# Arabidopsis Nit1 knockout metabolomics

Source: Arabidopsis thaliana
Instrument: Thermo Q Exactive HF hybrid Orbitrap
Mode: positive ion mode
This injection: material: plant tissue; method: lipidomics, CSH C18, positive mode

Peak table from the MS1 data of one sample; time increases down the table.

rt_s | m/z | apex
521 | 421.384 | 4.5e5
521 | 878.725 | 4.3e5
522 | 214.106 | 5.3e5
522 | 214.071 | 4.3e5
522 | 734.646 | 4.3e5
522 | 191.107 | 8.9e5
522 | 151.076 | 6.2e5
523 | 750.631 | 1.4e6
523 | 772.614 | 1.4e6
523 | 789.595 | 1.4e6
523 | 295.227 | 4.6e5
524 | 920.313 | 1.9e6
525 | 214.080 | 1.4e6
526 | 619.619 | 3.9e6
526 | 636.646 | 1.4e6
526 | 758.002 | 9.4e5
526 | 704.635 | 5.7e5
526 | 862.619 | 5.7e5
526 | 675.586 | 5.1e5
526 | 659.611 | 4.7e6
526 | 409.384 | 6.8e5
526 | 367.336 | 5.1e5
527 | 680.599 | 4.9e5
527 | 214.074 | 6.7e5
528 | 722.704 | 6.1e5
528 | 130.161 | 4.7e5
528 | 1021.801 | 6.9e5
529 | 131.163 | 2.5e6
529 | 209.081 | 1.1e6
529 | 543.493 | 4.5e5
530 | 860.734 | 1.8e6
530 | 1016.848 | 7.7e5
530 | 782.646 | 6.9e5
530 | 866.687 | 1.4e6
530 | 247.167 | 6.0e5
530 | 727.622 | 4.4e5
531 | 397.383 | 9.1e5
531 | 722.666 | 4.5e5
532 | 865.690 | 3.0e6
532 | 263.820 | 3.0e6
532 | 1106.308 | 3.0e6
532 | 264.069 | 2.9e6
532 | 263.570 | 2.8e6
532 | 1105.310 | 2.5e6
532 | 1055.431 | 2.4e6
532 | 1081.310 | 2.3e6
532 | 302.145 | 1.9e6
532 | 263.829 | 1.9e6
532 | 264.078 | 1.8e6
532 | 264.319 | 1.8e6
532 | 263.579 | 1.7e6
532 | 1039.276 | 1.4e6
532 | 1057.400 | 1.4e6
532 | 1124.378 | 1.4e6
532 | 264.328 | 1.1e6
532 | 871.679 | 1.1e6
532 | 1055.470 | 8.5e5
532 | 884.711 | 5.8e5
532 | 674.646 | 4.3e5
533 | 304.207 | 4.2e5
533 | 214.102 | 1.3e6
533 | 866.728 | 8.5e5
534 | 708.630 | 4.3e5
535 | 599.504 | 6.7e5
536 | 913.669 | 1.0e6
536 | 920.768 | 7.3e5
536 | 882.735 | 6.8e5
536 | 919.751 | 5.9e5
536 | 962.819 | 5.8e5
536 | 806.629 | 4.5e5
536 | 764.636 | 5.6e5
538 | 704.635 | 1.3e6
538 | 611.556 | 4.3e5
540 | 413.267 | 2.6e6
540 | 1016.846 | 2.0e6
540 | 1021.800 | 1.5e6
540 | 744.667 | 6.5e5
540 | 317.115 | 5.0e5
541 | 414.270 | 7.7e5
541 | 216.923 | 5.8e5
541 | 1018.851 | 4.7e5
541 | 1022.803 | 9.0e5
542 | 746.002 | 9.3e5
542 | 214.080 | 1.6e6
544 | 756.703 | 1.6e6
544 | 686.646 | 9.5e5
545 | 687.650 | 4.7e5
546 | 758.681 | 2.0e6
546 | 1114.302 | 9.0e5
547 | 688.661 | 9.2e5
547 | 214.074 | 7.0e5
548 | 149.133 | 1.1e6
548 | 407.368 | 4.3e5
548 | 395.368 | 1.4e6
548 | 217.195 | 1.2e6
548 | 410.387 | 6.9e5
548 | 475.431 | 5.2e5
549 | 741.618 | 7.0e5
549 | 135.117 | 5.8e5
549 | 196.180 | 4.5e6
